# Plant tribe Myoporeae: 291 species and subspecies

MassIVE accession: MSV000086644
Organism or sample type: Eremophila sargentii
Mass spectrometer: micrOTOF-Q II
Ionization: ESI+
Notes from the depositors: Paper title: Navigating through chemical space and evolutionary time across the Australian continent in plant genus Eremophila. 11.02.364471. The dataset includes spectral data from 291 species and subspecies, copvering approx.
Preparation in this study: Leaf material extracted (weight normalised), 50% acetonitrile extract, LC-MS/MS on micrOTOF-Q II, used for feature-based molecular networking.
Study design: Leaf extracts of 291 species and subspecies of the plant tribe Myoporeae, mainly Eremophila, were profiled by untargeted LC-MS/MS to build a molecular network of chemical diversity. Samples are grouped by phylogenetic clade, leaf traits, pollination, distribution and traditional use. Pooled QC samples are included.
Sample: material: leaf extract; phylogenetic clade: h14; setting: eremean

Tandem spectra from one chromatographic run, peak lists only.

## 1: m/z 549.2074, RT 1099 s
peak, m/z, Relative
1, 103.0558, 69
2, 105.0704, 646
3, 106.0752, 86
4, 131.0486, 1000
5, 132.0536, 74
6, 149.0575, 114
7, 193.0981, 117
8, 199.1463, 110
9, 199.1973, 58
10, 203.0665, 52
11, 217.1557, 143
12, 235.1146, 76
13, 261.0888, 71
14, 279.0991, 87

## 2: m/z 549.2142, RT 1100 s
peak, m/z, Relative
1, 103.0499, 96
2, 105.0686, 1000
3, 106.0736, 96
4, 131.0492, 812
5, 132.0509, 93
6, 149.0615, 216
7, 157.1024, 74
8, 159.1202, 59
9, 193.1021, 162
10, 199.1535, 80
11, 203.0674, 73
12, 207.1190, 65
13, 217.1598, 88
14, 279.1047, 146

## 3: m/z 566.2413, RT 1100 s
peak, m/z, Relative
1, 105.0698, 1000
2, 106.0774, 58
3, 131.0468, 165
4, 149.0595, 119
5, 207.1080, 42
6, 233.0952, 104
7, 235.1281, 35
8, 383.1787, 35
9, 401.0788, 40

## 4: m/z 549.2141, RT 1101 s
peak, m/z, Relative
1, 79.0559, 28
2, 103.0559, 33
3, 105.0697, 1000
4, 106.0739, 119
5, 131.0499, 340
6, 132.0503, 65
7, 149.0580, 86
8, 159.1198, 34
9, 193.1031, 72
10, 201.1658, 29
11, 207.1189, 36
12, 217.1610, 37
13, 279.0947, 31
14, 383.1664, 30

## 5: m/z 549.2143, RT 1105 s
peak, m/z, Relative
1, 77.0429, 30
2, 103.0568, 51
3, 105.0706, 1000
4, 106.0723, 131
5, 131.0487, 860
6, 132.0494, 75
7, 149.0661, 43
8, 193.1028, 32
9, 203.0718, 25
10, 207.1221, 54
11, 233.0908, 45
12, 261.0990, 54
13, 383.1929, 20

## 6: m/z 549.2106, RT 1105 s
peak, m/z, Relative
1, 77.0386, 23
2, 91.0522, 35
3, 103.0559, 49
4, 105.0696, 1000
5, 106.0718, 119
6, 107.0452, 29
7, 131.0492, 972
8, 132.0518, 87
9, 149.0587, 43
10, 202.1607, 42
11, 203.0741, 22
12, 207.1224, 47
13, 233.0996, 45
14, 279.1038, 22

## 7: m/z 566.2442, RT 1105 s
peak, m/z, Relative
1, 77.0339, 45
2, 103.0536, 72
3, 105.0702, 978
4, 106.0753, 94
5, 131.0489, 1000
6, 132.0521, 140
7, 149.0582, 84
8, 193.1023, 30
9, 203.0726, 49
10, 207.1238, 84
11, 233.0995, 30
12, 234.0709, 27
13, 235.1098, 41
14, 383.1625, 41

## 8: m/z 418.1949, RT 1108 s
peak, m/z, Relative
1, 103.0532, 107
2, 131.0484, 1000
3, 132.0523, 153
4, 155.1104, 32

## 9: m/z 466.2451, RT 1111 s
peak, m/z, Relative
1, 81.0677, 88
2, 93.0657, 91
3, 95.0879, 127
4, 103.0551, 65
5, 131.0486, 1000
6, 132.0497, 70
7, 135.1177, 530
8, 136.1154, 76
9, 151.1122, 49
10, 153.1307, 188
11, 237.1620, 49
12, 337.1465, 50

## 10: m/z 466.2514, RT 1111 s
peak, m/z, Relative
1, 71.0496, 65
2, 81.0714, 77
3, 93.0704, 122
4, 95.0888, 114
5, 105.0669, 47
6, 131.0498, 1000
7, 132.0524, 159
8, 135.1177, 592
9, 136.1213, 111
10, 153.1280, 177

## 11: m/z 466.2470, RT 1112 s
peak, m/z, Relative
1, 71.0529, 69
2, 81.0693, 90
3, 93.0694, 159
4, 95.0882, 113
5, 107.0839, 59
6, 109.0977, 54
7, 131.0490, 1000
8, 132.0529, 83
9, 135.1160, 682
10, 136.1190, 90
11, 151.1077, 148
12, 153.1277, 381
13, 314.1448, 49

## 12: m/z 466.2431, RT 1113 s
peak, m/z, Relative
1, 71.0478, 55
2, 81.0682, 56
3, 93.0696, 159
4, 95.0857, 78
5, 109.1029, 42
6, 131.0500, 1000
7, 132.0511, 126
8, 135.1169, 533
9, 136.1186, 34
10, 151.1153, 35
11, 153.1265, 240
12, 154.1242, 57
13, 155.1284, 31
14, 257.2021, 35
